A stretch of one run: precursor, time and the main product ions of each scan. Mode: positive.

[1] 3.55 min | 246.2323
246.2337; 100
242.8442; 2
241.8737; 3
229.2245; 3
228.2190; 11
222.1277; 2
213.8507; 2
203.2053; 2
180.9739; 2
180.8766; 2
178.0483; 2
170.9388; 3
144.8749; 2
142.9589; 2
131.0369; 2
130.8660; 2
120.0623; 3
106.0679; 9
104.0527; 3
102.0724; 11
89.0590; 2
88.0573; 22

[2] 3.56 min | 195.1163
188.9615; 9
171.0316; 13
157.0166; 10
155.8007; 10
151.0798; 9
150.9509; 10
136.0285; 9
135.0283; 100
134.9244; 6
127.9814; 8
126.0350; 16
107.0317; 50
99.0437; 10
77.0180; 9

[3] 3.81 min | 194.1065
194.1054; 10
187.9237; 2
177.0887; 6
174.8683; 4
148.9979; 4
143.0652; 5
139.0642; 6
135.0280; 100
122.9652; 5
114.9927; 5
108.0357; 14
107.0311; 38
105.0490; 5
97.0594; 7
84.9401; 11

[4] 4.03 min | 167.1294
162.0232; 6
140.9309; 7
123.9682; 8
122.0674; 6
120.0638; 8
103.0348; 13
102.0259; 14
101.9551; 8
84.9394; 100

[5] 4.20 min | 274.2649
274.2640; 100
267.9460; 4
257.2569; 8
256.2392; 10
254.2455; 4
232.9284; 5
229.0918; 4
228.9194; 4
214.9090; 11
212.2233; 5
206.9692; 9
195.0401; 6
188.9646; 7
158.9187; 7
152.9385; 6
123.1000; 4
114.9028; 4
96.9100; 4
95.0393; 4
88.9347; 4
88.0553; 15
84.9389; 4

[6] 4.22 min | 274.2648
274.2644; 100
257.2547; 3
256.2523; 17
250.9232; 1
230.2361; 4
213.2255; 1
212.2183; 1
191.0715; 2
106.0678; 12
102.0733; 7
89.0595; 1
88.0562; 15
85.0821; 2
84.9400; 1
76.9089; 1

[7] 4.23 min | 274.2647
274.2645; 100
257.2566; 4
256.2536; 17
230.2364; 3
212.2230; 1
106.0679; 20
102.0732; 5
89.0598; 1
88.0564; 21
85.0806; 1

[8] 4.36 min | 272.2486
272.2503; 31
270.3131; 7
256.2527; 38
255.2322; 10
254.2408; 100
230.2470; 9
227.9233; 8
214.9384; 7
212.2225; 6
201.0960; 5
186.2163; 5
183.0495; 6
180.9662; 6
160.9107; 5
150.1195; 5
149.8098; 10
118.0690; 12
106.0681; 22
102.0717; 6
100.0573; 20
88.0557; 9
86.0379; 5

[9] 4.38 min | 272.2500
256.9949; 5
256.2543; 28
254.2369; 100
245.0365; 5
230.2378; 11
216.0000; 5
212.2271; 11
210.9346; 4
198.9253; 6
195.9706; 5
194.9352; 5
193.0612; 6
157.0015; 5
140.0497; 4
136.9147; 5
106.0708; 6
104.0527; 5
102.0744; 4
100.0572; 58
88.0571; 18
86.0411; 15
84.9395; 9

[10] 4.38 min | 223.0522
210.9938; 13
210.9739; 7
210.0031; 11
208.9994; 100
208.0220; 25
207.8722; 6
207.0221; 91
198.9454; 7
196.9948; 6
194.9747; 6
190.9879; 57
190.0083; 6
175.0185; 5
170.0216; 7
165.0768; 8
164.9690; 6
151.0136; 12
136.0326; 6
130.9206; 6
119.0304; 6
97.9728; 6
84.9392; 6

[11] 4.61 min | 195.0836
182.9124; 8
180.9738; 5
160.9110; 5
148.0683; 9
141.1188; 5
141.0930; 8
140.0692; 7
138.9290; 5
136.0321; 8
135.0280; 100
134.9253; 7
125.9662; 5
124.0948; 5
107.0316; 44
104.9850; 8
93.0480; 8

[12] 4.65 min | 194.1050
194.1025; 8
183.9023; 7
149.9505; 7
149.1840; 4
145.9163; 8
136.0331; 15
135.0277; 100
124.0334; 7
119.0262; 10
111.0713; 10
108.0333; 13
107.0304; 49
105.0258; 8
98.9887; 10
91.0329; 9
77.0217; 9

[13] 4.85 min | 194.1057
162.0624; 9
154.0455; 7
152.0645; 6
136.0328; 8
135.0283; 74
107.0312; 100
100.9189; 8
98.0404; 9
90.8860; 10
84.9403; 6
84.0611; 9

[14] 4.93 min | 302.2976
302.2975; 100
298.8501; 4
285.2805; 2
284.2841; 13
284.0349; 4
283.2666; 3
258.2640; 4
240.9639; 4
236.0932; 3
229.8735; 2
224.9262; 3
203.0010; 3
200.9169; 4
180.8970; 5
124.9384; 3
107.0731; 3
106.0672; 11
102.0718; 8
88.0589; 9
84.9373; 4

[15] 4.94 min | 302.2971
302.2976; 100
285.2860; 5
284.2845; 27
258.2655; 5
240.2549; 2
225.9410; 2
222.9263; 2
213.0043; 2
188.9872; 2
177.0110; 2
176.8733; 2
106.0678; 23
102.0713; 7
88.0546; 9
85.0792; 2
84.9405; 3

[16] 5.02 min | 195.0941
188.9039; 5
157.9967; 3
150.9883; 4
136.9369; 6
136.0765; 3
136.0305; 31
135.0270; 100
113.9235; 5
108.0367; 7
107.0314; 17
97.9689; 4
84.0618; 5

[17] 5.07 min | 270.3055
270.3076; 100
187.2135; 4
186.2070; 47
184.1938; 9
178.9214; 5
174.9394; 3
168.9209; 7
164.8976; 4
149.9100; 5
144.0804; 5
140.9245; 5
134.9068; 7
131.0735; 7
115.9811; 5
107.0713; 7
102.1117; 5
98.9621; 6
85.0818; 5
76.9059; 5

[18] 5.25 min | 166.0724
164.0805; 7
124.0690; 13
121.0644; 14
103.0367; 18
101.0064; 6
97.9158; 5
84.9404; 100
83.0346; 5

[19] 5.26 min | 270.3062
270.3060; 100
231.0832; 1
230.8826; 1
215.0557; 1
207.0227; 1
196.9042; 1
195.1198; 1
187.2135; 4
186.2085; 20
184.1935; 2
181.0183; 1
147.0655; 1
126.0294; 1
115.1124; 1
114.9913; 1
112.9382; 1
102.1098; 3
85.0808; 2
80.9250; 1

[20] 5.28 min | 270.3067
270.3067; 100
246.1001; 1
187.2113; 5
186.2088; 24
185.1955; 1
184.1961; 1
174.8882; 1
102.1081; 4
85.0809; 1

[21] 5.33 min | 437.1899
437.1870; 100
397.2908; 11
385.1548; 16
380.8247; 10
365.1609; 10
363.0135; 10
360.8486; 10
334.8546; 11
334.0718; 13
300.9729; 13
283.1062; 10
276.1486; 10
258.9298; 10
223.0791; 9
187.0840; 10
177.0021; 9
158.9488; 10
155.0471; 11
140.9440; 10
128.9380; 11
102.0732; 15
80.9246; 10

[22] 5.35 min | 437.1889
437.1874; 100
393.2101; 8
390.9626; 8
355.0158; 7
344.9471; 8
303.0951; 8
293.1304; 7
290.0660; 7
280.9056; 7
267.1179; 7
264.8736; 13
234.9295; 7
227.0241; 6
220.9213; 7
210.1717; 7
190.9058; 8
178.9180; 8
153.0107; 7
128.9355; 8
100.9324; 10
100.0203; 8
97.9731; 9

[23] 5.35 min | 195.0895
179.9565; 6
168.0651; 11
167.0563; 5
151.0690; 5
136.0284; 5
135.0588; 4
135.0272; 100
122.0135; 4
121.0091; 6
109.0317; 11
108.0351; 18
107.0320; 43
105.0278; 14
95.0298; 20
91.0397; 6
84.9178; 8

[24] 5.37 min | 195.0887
186.9235; 7
172.9618; 4
169.9810; 6
156.9449; 7
154.0566; 6
150.0501; 6
149.0465; 19
148.9752; 5
142.0674; 10
141.1252; 11
140.8996; 6
135.0275; 100
123.0656; 8
122.0152; 5
121.0130; 44
109.9887; 5
107.0311; 6
105.0282; 5
103.0441; 6
95.0303; 32
85.9266; 7
77.0188; 8

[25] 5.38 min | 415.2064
361.1932; 8
354.0342; 5
343.9677; 5
284.8661; 5
276.9121; 8
269.1253; 8
265.9568; 5
256.9557; 5
234.9148; 6
214.8847; 5
192.9893; 4
149.1184; 10
135.0637; 31
133.0472; 6
121.0726; 5
120.0696; 9
119.0685; 100
115.0354; 5
107.0679; 5
93.0478; 5
91.0330; 12
90.9572; 6

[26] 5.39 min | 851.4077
762.7061; 10
642.7681; 9
570.7497; 9
522.7911; 10
466.8205; 10
438.1941; 42
437.1892; 100
425.9288; 9
424.8522; 13
378.9085; 12
369.7059; 12
335.6898; 10
331.1242; 9
292.9257; 10
226.8833; 10
206.9101; 10
149.0633; 10
143.0893; 12
129.0881; 10
90.9577; 13
86.0768; 11
80.9276; 10

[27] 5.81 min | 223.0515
218.9072; 32
210.9924; 35
208.9963; 100
208.0127; 27
207.0321; 87
191.9504; 13
190.9885; 50
180.9670; 22
176.9681; 36
163.1309; 17
163.0642; 27
143.9825; 25
142.9207; 24
135.0974; 25
133.0857; 25
91.0346; 22
84.9395; 31
80.9235; 22

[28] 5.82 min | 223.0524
221.1462; 10
209.9963; 9
208.9994; 66
208.0278; 14
207.0208; 100
206.2627; 13
196.9819; 14
194.9801; 13
192.9691; 12
190.9880; 76
175.0718; 12
169.0249; 9
167.0421; 11
162.9543; 14
152.9889; 13
150.9854; 11
150.1097; 9
136.9878; 12
136.0529; 10
135.0697; 11
118.9290; 13
108.9797; 11

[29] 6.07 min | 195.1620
172.9241; 7
151.0109; 11
139.0940; 10
137.0378; 9
135.0276; 100
124.0719; 8
120.0633; 7
107.0315; 88
100.9037; 8
98.0422; 13
91.0360; 6
83.0307; 8
79.0365; 8
77.0191; 7

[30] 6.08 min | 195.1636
163.0981; 5
150.0403; 7
139.0958; 27
135.0269; 100
128.9581; 9
126.9554; 4
125.0421; 7
124.9363; 7
124.0928; 8
121.0214; 6
118.9306; 5
108.0349; 6
107.0312; 88
98.0418; 17

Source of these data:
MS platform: maXis
Method: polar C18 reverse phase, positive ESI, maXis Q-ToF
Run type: blank
Dataset: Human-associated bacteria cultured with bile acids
